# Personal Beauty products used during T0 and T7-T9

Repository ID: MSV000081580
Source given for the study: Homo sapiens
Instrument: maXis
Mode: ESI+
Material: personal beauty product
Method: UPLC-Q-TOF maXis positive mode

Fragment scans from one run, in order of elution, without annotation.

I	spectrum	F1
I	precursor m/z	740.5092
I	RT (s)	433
m/e,rel. int.
373.2370,100
120.9546,42
374.2366,31
391.2368,17
138.9664,13
370.2828,10
395.2183,10
373.6620,10
190.9582,10
365.1787,10
392.2488,10
375.2370,9
425.2232,8
369.2899,8

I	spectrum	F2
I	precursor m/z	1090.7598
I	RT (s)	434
m/e,rel. int.
373.2367,100
395.2200,38
374.2411,30
120.9564,25
375.2311,13
724.4804,13
390.2689,9
723.4733,7
395.2817,6
314.9091,6
407.2027,6
121.9619,5
320.8638,5
190.9583,5

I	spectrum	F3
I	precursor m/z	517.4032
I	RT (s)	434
m/e,rel. int.
189.1270,100
259.2057,24
190.1293,18
260.2065,5
161.1320,4
171.1155,3
257.1902,3
242.1969,2

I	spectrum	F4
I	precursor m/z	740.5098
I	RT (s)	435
m/e,rel. int.
373.2353,100
374.2381,38
425.2336,20
353.7024,17
369.2825,16
172.9407,15
120.9553,15
122.9578,13
391.2840,13
393.3710,12
265.2041,11
368.2895,11
395.2216,10
427.2422,10

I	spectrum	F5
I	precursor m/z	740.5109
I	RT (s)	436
m/e,rel. int.
373.2388,100
374.2433,25
120.9564,12
138.9683,9
425.2299,9
145.1432,9
368.2739,9
661.4965,9
208.9622,9
309.2479,7
376.0554,7
213.8006,6
295.6749,6
723.5059,6

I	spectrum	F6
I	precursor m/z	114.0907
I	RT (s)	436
m/e,rel. int.
114.0909,100
102.9251,21
96.0786,17

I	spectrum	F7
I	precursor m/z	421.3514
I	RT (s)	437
m/e,rel. int.
133.0853,100
89.0574,83
315.2799,55
114.1343,48
183.2091,44
232.0849,44
151.0950,43
85.0996,40
177.1094,39
171.1364,36
240.1493,35
250.0869,35
113.1319,32
193.0768,30

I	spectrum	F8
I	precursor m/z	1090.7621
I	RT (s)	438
m/e,rel. int.
373.2374,100
395.2169,36
374.2422,34
120.9544,26
390.2597,24
723.4815,16
425.2197,12
396.2272,11
375.2386,9
414.2672,8
725.4837,7
368.2831,7
757.4499,7
368.1063,6

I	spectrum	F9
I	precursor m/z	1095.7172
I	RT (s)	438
m/e,rel. int.
395.2183,100
373.2392,23
396.2219,21
374.2386,12
397.2159,10
120.9549,6
745.4617,5
724.4914,4
142.9373,4
345.2922,4
436.2391,3
375.2358,3
746.4704,3
373.3234,3

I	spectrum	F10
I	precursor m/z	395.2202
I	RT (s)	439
m/e,rel. int.
395.2196,100
171.0142,54
117.0926,37
339.2531,37
377.3173,36
378.3374,36
103.0482,36
109.0710,36
142.9411,32
179.0646,28
379.3280,26
243.1655,20
277.1693,5

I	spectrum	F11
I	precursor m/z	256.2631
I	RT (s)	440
m/e,rel. int.
256.2615,100
81.0715,9
196.8546,8
121.1018,8
102.0942,8
198.0390,6
152.9185,5
189.1248,5
107.0828,4
103.8509,4

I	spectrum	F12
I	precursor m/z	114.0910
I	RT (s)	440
m/e,rel. int.
114.0909,100
89.0601,24

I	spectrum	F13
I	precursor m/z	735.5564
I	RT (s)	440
m/e,rel. int.
368.2839,100
370.2873,40
220.9876,26
385.3040,12
364.8256,11
368.1862,10
719.3677,10
373.2425,9
388.1876,9
369.2893,7
261.1214,7
368.6823,6
368.8617,6
467.3603,3

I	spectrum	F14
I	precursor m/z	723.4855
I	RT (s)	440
m/e,rel. int.
373.2398,100
374.2384,33
120.9571,32
372.3321,30
375.2256,22
273.0607,19
369.2856,18
260.9736,16
374.1418,16
371.2251,15
414.2710,14
415.2832,14
721.4541,13
306.7882,13

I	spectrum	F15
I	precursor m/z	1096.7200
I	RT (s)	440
m/e,rel. int.
395.2198,100
396.2220,15
397.2215,12
745.4660,6
374.2439,5
390.2557,4
398.2200,4
746.4658,4
747.4681,4
373.2378,3
375.2373,3
415.2812,3
194.9569,2
338.8466,2

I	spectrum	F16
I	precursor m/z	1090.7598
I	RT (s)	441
m/e,rel. int.
373.2380,100
395.2202,50
374.2399,25
120.9552,19
723.4798,10
396.2261,10
375.2358,9
390.2569,8
724.4841,7
389.1992,7
391.2759,7
374.3263,5
345.8463,5
390.3649,5

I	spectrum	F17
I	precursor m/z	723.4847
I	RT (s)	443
m/e,rel. int.
373.2359,100
120.9575,85
120.9771,27
311.2930,27
374.2373,23
122.9487,22
375.2331,21
395.2187,20
720.7867,20
407.2924,20
142.9387,17
372.3405,16
369.2818,15
721.4777,14

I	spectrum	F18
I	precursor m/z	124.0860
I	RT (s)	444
m/e,rel. int.
124.0833,100
100.4494,25

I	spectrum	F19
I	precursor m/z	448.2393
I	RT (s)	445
m/e,rel. int.
425.2278,100
340.2095,62
340.7047,60
99.1214,58
136.9236,50
448.2374,47
145.0523,45
407.2209,44
344.8786,41
191.9651,40
399.8524,39
444.2400,38
172.9434,38
331.1331,38

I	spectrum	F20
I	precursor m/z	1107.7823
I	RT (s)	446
m/e,rel. int.
373.2390,100
723.4825,40
374.2379,37
395.2235,35
373.2850,24
740.5044,21
425.2205,21
411.1990,19
120.9582,18
118.0843,18
390.2623,17
777.5022,16
375.2464,16
111.0565,15

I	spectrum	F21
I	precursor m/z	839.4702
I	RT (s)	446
m/e,rel. int.
229.9395,100
459.2029,100
211.9329,86
489.2191,69
309.2761,67
341.2002,64
491.2398,61
133.9735,60
459.2815,59
484.2271,58
246.8498,55
443.2127,53
483.2314,53
265.1622,52

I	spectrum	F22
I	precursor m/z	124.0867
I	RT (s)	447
m/e,rel. int.
124.0868,100

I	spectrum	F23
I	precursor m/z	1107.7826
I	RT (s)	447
m/e,rel. int.
373.2341,100
374.2389,29
395.2194,29
390.2617,27
411.1965,25
740.5084,20
723.4852,15
426.2323,15
959.1665,14
643.5458,13
736.4618,13
756.4650,11
659.5004,11
741.5275,11

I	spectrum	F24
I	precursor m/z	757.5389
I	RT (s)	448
m/e,rel. int.
373.2361,100
368.2818,35
374.2405,35
425.2520,35
120.9577,33
389.2157,32
425.2218,32
374.2021,31
395.2089,30
190.9460,30
270.9362,30
659.4942,30
428.7232,28
313.2007,28

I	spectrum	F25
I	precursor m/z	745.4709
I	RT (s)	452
m/e,rel. int.
395.2195,100
396.2253,56
321.2078,41
228.9654,34
380.2734,29
386.2540,27
374.2379,26
373.2278,25
375.2234,24
387.3579,23
246.9853,21
339.2151,21
425.2190,20
329.0743,19

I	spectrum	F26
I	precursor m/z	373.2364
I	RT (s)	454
m/e,rel. int.
265.2510,100
357.3004,89
113.1319,49
97.0613,48
247.2373,48
284.2672,45
121.0990,44
109.1105,42
122.1059,41
87.0250,39
266.2542,38
283.2726,38
339.2867,38
111.1131,36

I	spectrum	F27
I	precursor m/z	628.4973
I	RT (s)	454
m/e,rel. int.
628.4990,100
611.4772,44
369.2438,29
372.2180,25
565.3930,23
169.0828,22
197.2286,21
280.1228,21
118.0929,18
417.3683,18
117.0905,18
177.1094,17
279.1687,16
613.1398,15

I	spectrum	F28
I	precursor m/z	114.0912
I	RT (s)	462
m/e,rel. int.
114.0914,100
97.0653,18
96.0768,5

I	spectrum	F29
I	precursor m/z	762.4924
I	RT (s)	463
m/e,rel. int.
395.2223,100
396.2184,38
374.2466,12
246.9469,11
335.0446,11
97.0340,11
120.9598,11
133.0846,10
259.0506,9
191.1839,8
340.2978,8
187.2352,8
292.8891,8
375.2301,8

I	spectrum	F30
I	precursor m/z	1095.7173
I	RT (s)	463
m/e,rel. int.
395.2205,100
373.2365,21
396.2239,18
379.2769,18
413.2314,13
380.2915,8
375.2321,7
745.4622,6
819.8044,6
366.7843,5
310.2420,4
397.2163,4
381.2940,4
120.9532,4

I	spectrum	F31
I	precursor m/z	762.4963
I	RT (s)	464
m/e,rel. int.
395.2197,100
396.2266,36
374.2378,15
373.2416,14
759.4930,9
411.2032,8
473.2242,8
436.2520,7
398.8357,7
142.9400,7
415.2351,7
688.4362,7
631.3495,7
687.4402,7

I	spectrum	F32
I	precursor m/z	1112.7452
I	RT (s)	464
m/e,rel. int.
395.2195,100
396.2279,22
373.2403,18
724.4885,13
745.4818,9
740.4979,9
509.1498,8
723.4910,7
762.4935,7
761.4413,6
390.2276,6
391.0724,6
515.1821,6
375.2631,5

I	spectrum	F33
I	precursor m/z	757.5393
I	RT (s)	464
m/e,rel. int.
373.2387,100
120.9549,30
375.2304,25
118.0606,22
397.2294,19
488.2003,18
292.8959,17
390.2692,17
172.9378,16
695.5484,16
443.2432,15
136.9190,14
256.8730,14
393.2061,14

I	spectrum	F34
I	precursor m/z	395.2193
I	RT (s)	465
m/e,rel. int.
395.2206,100
147.0345,13
278.7540,9
380.3087,9
142.9404,7
379.2897,7
390.4633,5
376.2527,5
161.1340,3
194.9100,3
206.0273,2

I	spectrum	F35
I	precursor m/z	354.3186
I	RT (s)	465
m/e,rel. int.
354.3158,100
331.2979,89
265.2499,63
332.3040,58
118.0715,47
117.0713,46
247.2532,40
113.0728,38
337.3228,37
97.0986,35
141.1051,35
313.2952,35
265.2726,30
117.9764,29

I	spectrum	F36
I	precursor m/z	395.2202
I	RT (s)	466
m/e,rel. int.
395.2204,100
142.9362,29
95.0604,8
393.0250,7
393.2891,6
144.9568,6
81.0681,5
264.1568,5
393.1235,4
353.2733,4
378.3767,4
354.2754,3
391.6625,2
92.9517,2

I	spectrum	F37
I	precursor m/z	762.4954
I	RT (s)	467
m/e,rel. int.
395.2201,100
396.2208,27
760.9870,19
397.2239,15
374.2367,10
514.6545,10
412.3076,8
511.4349,7
413.1840,7
397.9510,7
745.4620,7
525.1937,7
673.7126,6
375.2451,6

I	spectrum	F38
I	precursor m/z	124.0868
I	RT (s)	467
m/e,rel. int.
124.0873,100
105.0193,27
96.3147,22

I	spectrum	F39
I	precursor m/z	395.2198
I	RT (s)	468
m/e,rel. int.
395.2208,100
142.9382,30
380.2623,9
120.1566,8
228.1227,8
195.1211,8
377.2676,7
353.2808,6
143.9342,6
295.2245,6
358.6556,5
393.3798,4
325.0445,3

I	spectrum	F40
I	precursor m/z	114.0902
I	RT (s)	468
m/e,rel. int.
114.0906,100
83.4644,7

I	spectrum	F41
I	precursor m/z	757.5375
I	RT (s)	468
m/e,rel. int.
373.2354,100
120.9546,28
395.2216,24
413.2325,13
391.2652,12
374.2433,12
583.9029,10
408.2245,10
375.2480,10
390.2737,9
411.1884,9
649.0959,8
205.1010,8
407.2130,8

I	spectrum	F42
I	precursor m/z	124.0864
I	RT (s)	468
m/e,rel. int.
124.0880,100
96.0788,12
100.8864,9

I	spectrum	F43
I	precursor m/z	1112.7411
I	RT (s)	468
m/e,rel. int.
395.2200,100
396.2203,30
745.4739,26
373.2399,14
375.2331,12
746.4608,9
374.2360,8
745.5302,8
740.5130,7
767.4501,7
390.2592,7
392.2515,6
181.1781,6
394.3898,6

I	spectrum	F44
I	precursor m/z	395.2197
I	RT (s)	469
m/e,rel. int.
395.2205,100
142.9392,29
84.0867,8
228.1167,7
85.0960,5
134.1003,5
136.1107,5
172.1159,4
200.1263,4
339.1401,4
371.4442,3
101.9615,2
390.9193,2
165.1664,2

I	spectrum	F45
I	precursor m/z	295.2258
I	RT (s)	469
m/e,rel. int.
295.2288,100
109.0265,74
110.0313,48
108.9944,31
157.0394,28
111.0390,25
232.0792,24
115.0517,24
284.1369,23
127.0406,22
292.9675,17
157.0618,16

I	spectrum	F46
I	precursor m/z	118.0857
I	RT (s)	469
m/e,rel. int.
118.0862,100
117.6679,13
118.1104,7
118.1731,5

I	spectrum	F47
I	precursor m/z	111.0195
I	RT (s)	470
m/e,rel. int.
99.0161,100
88.0052,51
96.0067,46
97.1104,26
98.0196,16

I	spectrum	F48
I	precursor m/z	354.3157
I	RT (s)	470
m/e,rel. int.
137.1355,100
113.0750,93
99.0628,86
354.3141,79
111.0756,72
313.2927,66
109.0255,63
193.0715,58
332.3088,58
117.0734,51
322.4012,47
331.2989,47
314.1377,42
349.3125,39

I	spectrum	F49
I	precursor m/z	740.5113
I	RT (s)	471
m/e,rel. int.
373.2375,100
374.2432,30
120.9556,21
395.2188,10
737.5211,10
376.2344,8
375.2325,8
373.3002,7
251.1887,6
736.5305,6
175.1020,6
390.2702,5
703.9415,5
409.2654,4

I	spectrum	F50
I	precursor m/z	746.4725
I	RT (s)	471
m/e,rel. int.
395.2202,100
396.2251,34
397.2212,12
413.2225,12
142.9365,11
313.0884,8
687.5759,8
396.7819,6
487.6998,6
398.3754,6
236.1643,5
288.7700,5
376.2334,5
90.9538,5

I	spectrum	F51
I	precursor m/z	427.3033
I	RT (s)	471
m/e,rel. int.
427.3029,100
337.2718,29
158.0625,25
324.3243,24
285.1464,23
425.3098,21
411.3513,19
425.2810,14
252.9721,8

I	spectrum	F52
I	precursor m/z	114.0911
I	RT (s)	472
m/e,rel. int.
114.0922,100
97.0692,26

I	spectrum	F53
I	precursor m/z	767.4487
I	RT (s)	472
m/e,rel. int.
395.2224,100
767.4540,41
396.2252,31
142.9355,19
397.2137,19
395.1518,18
398.2158,16
395.2902,16
475.1852,15
103.0584,15
419.0721,14
430.2065,13
309.2343,12
414.2277,11

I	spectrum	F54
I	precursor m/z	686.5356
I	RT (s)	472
m/e,rel. int.
686.5424,100
155.1764,35
465.1758,34
395.2190,33
552.3284,31
378.0632,30
683.9366,24
298.3408,23
127.1414,22
197.2316,22
679.4778,22
373.2315,21
425.2357,21
685.0080,21

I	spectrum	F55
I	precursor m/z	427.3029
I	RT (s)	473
m/e,rel. int.
427.2993,100
95.0836,91
172.9514,75
239.1861,73
127.0361,64
109.1002,61
260.1716,53
324.3349,44
425.2860,36
383.2334,35

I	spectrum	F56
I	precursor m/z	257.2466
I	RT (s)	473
m/e,rel. int.
257.2438,100
117.0883,28
99.1208,26
87.0436,25
149.0566,25
145.1170,24
102.8889,24
110.0991,24
95.0855,23
103.0759,22
124.1198,22
131.1057,22
183.1822,22
242.1776,21

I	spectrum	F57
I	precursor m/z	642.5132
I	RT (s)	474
m/e,rel. int.
642.5095,100
625.4857,79
637.4600,31
369.2668,27
415.2429,27
607.3107,27
525.3206,26
266.1700,25
243.1469,25
396.2233,22
313.3133,21
464.0229,21
124.0778,21
118.0929,20

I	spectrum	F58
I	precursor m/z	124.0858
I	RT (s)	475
m/e,rel. int.
124.0851,100
80.1665,17
114.1279,9

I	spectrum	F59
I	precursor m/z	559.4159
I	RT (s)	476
m/e,rel. int.
559.4148,100
373.1008,21
374.0867,11
283.0519,10
155.0996,9
224.0653,9
372.1072,9
221.1445,8
117.0928,8
269.9588,7
506.1386,7
511.1827,7
549.3842,7
358.0757,7

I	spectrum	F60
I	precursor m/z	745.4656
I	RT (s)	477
m/e,rel. int.
395.2189,100
396.2222,24
680.4575,9
561.6509,9
115.1113,9
559.8620,8
372.4176,8
397.2119,8
413.2300,8
545.8903,8
652.6964,8
238.9094,8
363.9038,7
497.3351,7

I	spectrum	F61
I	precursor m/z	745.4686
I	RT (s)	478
m/e,rel. int.
395.2199,100
373.2474,28
396.2250,25
142.9394,16
375.2427,16
95.0914,13
195.1239,12
397.2215,11
562.8678,11
437.2411,10
234.1767,10
169.1917,10
436.2421,10
361.1638,9

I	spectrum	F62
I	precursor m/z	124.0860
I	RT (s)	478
m/e,rel. int.
124.0875,100
91.8986,26

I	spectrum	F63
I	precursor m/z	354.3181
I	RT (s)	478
m/e,rel. int.
331.3043,100
354.3166,70
313.2880,64
117.0742,58
246.2446,42
332.3043,42
137.1099,40
247.2439,40
125.0164,36
85.0979,35
214.1355,31
349.1862,28
260.9838,27
293.2671,25

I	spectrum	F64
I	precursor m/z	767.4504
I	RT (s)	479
m/e,rel. int.
395.2187,100
767.4499,47
397.2226,33
396.2250,23
395.2630,11
125.0965,11
435.1777,10
453.1720,9
397.9235,9
412.7762,8
413.2339,8
251.8700,8
396.2715,8
443.1767,8

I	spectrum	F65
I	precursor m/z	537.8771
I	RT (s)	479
m/e,rel. int.
537.8790,100
529.3622,60
414.7779,59
530.3654,57
395.2276,52
133.0832,51
274.2354,49
188.1096,37
419.3779,32
535.4074,32
177.1124,30
252.1698,30
322.2371,30
125.1333,30

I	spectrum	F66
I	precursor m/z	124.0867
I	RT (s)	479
m/e,rel. int.
124.0876,100
124.0536,16
123.0989,15
124.4481,11

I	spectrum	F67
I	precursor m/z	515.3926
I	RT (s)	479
m/e,rel. int.
515.3929,100
221.1625,66
133.1008,62
322.2443,53
254.1436,49
333.2171,46
131.0651,44
86.1040,43
456.1902,43
183.2068,42
398.2448,42
499.3950,42
395.7177,39
333.1917,35

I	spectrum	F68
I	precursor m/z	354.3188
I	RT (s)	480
m/e,rel. int.
331.3046,100
354.3168,69
113.0814,61
336.1740,49
213.1389,46
316.7790,46
161.0610,44
295.2929,44
117.0778,42
101.0502,39
115.0560,37
331.3544,35
103.0565,34
131.1015,32

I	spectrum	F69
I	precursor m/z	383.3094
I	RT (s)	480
m/e,rel. int.
381.2967,100
383.3104,98
132.9908,28
359.1929,26
339.1622,25
360.2011,25
180.9374,25
355.3840,24
119.0934,20
327.1196,19
339.2025,18
348.3398,17
338.3536,13
191.9931,3

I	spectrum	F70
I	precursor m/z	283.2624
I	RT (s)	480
m/e,rel. int.
283.2589,100
139.1097,91
265.2542,88
266.2581,75
247.2427,75
199.1696,73
181.1562,68
122.1023,58
227.1987,57
97.0627,53
143.1080,52
191.1764,52
185.1486,51
135.1199,44

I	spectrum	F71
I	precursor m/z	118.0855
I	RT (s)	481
m/e,rel. int.
118.0862,100
86.0671,38
99.3665,28

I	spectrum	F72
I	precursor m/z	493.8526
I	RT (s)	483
m/e,rel. int.
102.0698,100
232.1295,96
323.2403,95
140.0656,89
89.0593,84
239.1584,82
239.1123,76
362.2182,74
395.2234,74
482.8538,72
486.3314,72
171.0247,70
334.2117,70
469.0901,70

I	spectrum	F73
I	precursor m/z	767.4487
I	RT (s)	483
m/e,rel. int.
767.4526,100
395.2215,65
396.2266,49
397.2187,46
397.3361,19
199.1234,18
381.0609,17
663.4415,17
300.9147,16
117.0905,16
695.7577,16
314.8424,15
451.7632,14
663.7898,14

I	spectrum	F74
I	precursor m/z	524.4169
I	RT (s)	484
m/e,rel. int.
524.4225,100
329.3088,58
141.1641,50
442.4857,50
381.3753,48
215.2567,46
223.1564,44
395.2184,44
479.3925,44
481.2104,43
484.2460,41
484.3904,41
283.1757,41
483.1486,41

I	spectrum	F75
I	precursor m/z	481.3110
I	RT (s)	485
m/e,rel. int.
481.3087,100
381.3017,31
333.1660,29
417.4296,29
424.2525,28
339.2937,28
395.2310,28
181.1565,27
301.9573,26
196.9748,26
389.0503,26
435.3690,26
452.4609,25
151.0096,21

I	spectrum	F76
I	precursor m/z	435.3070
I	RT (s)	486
m/e,rel. int.
435.3071,100
395.2237,43
341.2964,31
142.9342,24
359.2396,20
195.1184,19
397.2496,18
433.2638,18
396.2121,18
413.2206,18
396.9287,16
213.0054,16
103.0525,14
396.4615,13

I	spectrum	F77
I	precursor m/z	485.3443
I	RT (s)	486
m/e,rel. int.
485.3438,100
412.2351,21
183.2122,18
284.2644,18
129.0518,17
443.2980,16
384.1841,16
439.2805,15
213.9261,14
434.8501,14
257.1760,13
483.3810,13
483.4465,13
463.1975,13

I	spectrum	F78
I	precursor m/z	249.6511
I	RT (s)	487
m/e,rel. int.
190.0019,100
187.9908,98
129.9636,60
111.1259,54
188.9995,51
87.0215,49
157.9726,49
95.0817,48
109.1003,46
143.9724,43
191.9944,42
190.0231,42
153.1648,38
148.9355,37

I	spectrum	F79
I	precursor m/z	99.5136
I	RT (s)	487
m/e,rel. int.
99.5107,100

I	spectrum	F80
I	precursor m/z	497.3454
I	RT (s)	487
m/e,rel. int.
140.0689,100
169.0521,35
381.2942,31
223.1033,30
109.1024,27
375.2241,26
283.2531,26
205.9932,25
141.0769,23
96.0788,22
264.0988,22
268.2894,22
472.2478,22
339.1256,22

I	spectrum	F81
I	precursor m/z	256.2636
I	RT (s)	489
m/e,rel. int.
256.2635,100
97.0969,11
91.1114,10
115.9685,9
176.1298,9
186.1870,7
120.9951,6
238.2529,5
141.1550,5
197.1790,1

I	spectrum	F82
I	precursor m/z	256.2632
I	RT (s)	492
m/e,rel. int.
256.2627,100
233.8970,16
244.1431,13
138.9057,8
189.0211,8
237.1458,8
97.1005,7
114.0876,6
154.8942,6
190.0228,6
223.2277,6
182.9967,6
238.2584,5
189.1250,5

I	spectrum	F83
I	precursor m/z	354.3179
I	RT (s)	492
m/e,rel. int.
331.3008,100
354.3187,72
313.2888,63
157.0791,41
332.3058,40
77.0056,40
229.8583,38
295.2925,37
147.0851,36
218.9181,32
247.2374,32
265.2490,32
193.1570,30
131.0900,29

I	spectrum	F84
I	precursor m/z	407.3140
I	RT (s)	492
m/e,rel. int.
407.3117,100
390.8206,16
243.9226,13
132.9860,12
363.3049,12
177.0222,11
362.3355,11
295.1525,10
391.3120,10
133.0869,8
308.9197,7
325.2485,6

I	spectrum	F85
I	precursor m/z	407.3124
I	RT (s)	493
m/e,rel. int.
407.3127,100
195.1322,13
148.9621,12
352.1830,12
232.9431,11
352.8138,11
245.0326,11
357.7789,11
250.1533,11
405.3056,8
390.8131,7
367.1767,7
355.3726,7

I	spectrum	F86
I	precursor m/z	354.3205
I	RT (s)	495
m/e,rel. int.
331.3023,100
354.3222,95
313.2893,72
226.9623,51
127.0923,43
75.0242,40
129.0767,36
329.2842,33
276.0887,32
349.3053,31
332.3118,30
233.1041,28
242.8468,28
330.2915,27

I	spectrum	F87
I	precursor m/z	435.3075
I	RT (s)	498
m/e,rel. int.
435.3058,100
395.2238,19
155.0329,13
355.8225,13
433.0360,12
372.2032,11
432.9988,11
217.0310,10
420.3513,10
310.9990,10
320.8609,10
397.2137,9
276.7859,9
433.2512,8

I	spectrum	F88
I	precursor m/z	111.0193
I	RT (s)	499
m/e,rel. int.
106.0179,100
100.0097,86
107.0089,77
109.0193,74
88.0015,63
92.9459,56

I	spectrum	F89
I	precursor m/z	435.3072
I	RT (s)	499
m/e,rel. int.
435.3065,100
419.3618,40
207.8605,27
395.2627,26
151.0146,25
351.2509,24
396.2396,24
184.8950,22
195.1183,22
324.2420,20
421.3422,20
395.2263,19
207.9608,18
420.3594,17

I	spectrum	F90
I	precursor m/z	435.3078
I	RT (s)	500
m/e,rel. int.
142.9388,100
395.2125,80
435.3119,66
80.9481,49
306.9766,46
184.8881,44
395.0649,43
168.0376,43
419.3740,43
389.2189,39
432.8206,39
369.2746,37
176.9984,31
397.2293,31

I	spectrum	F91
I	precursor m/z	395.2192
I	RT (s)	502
m/e,rel. int.
395.2197,100
146.0934,43
107.9673,38
142.9468,31
354.3051,27
378.3919,25
313.1587,24
337.1183,22
393.3834,22
327.8819,21
328.8185,21
367.1955,18
291.1531,17
376.3412,15
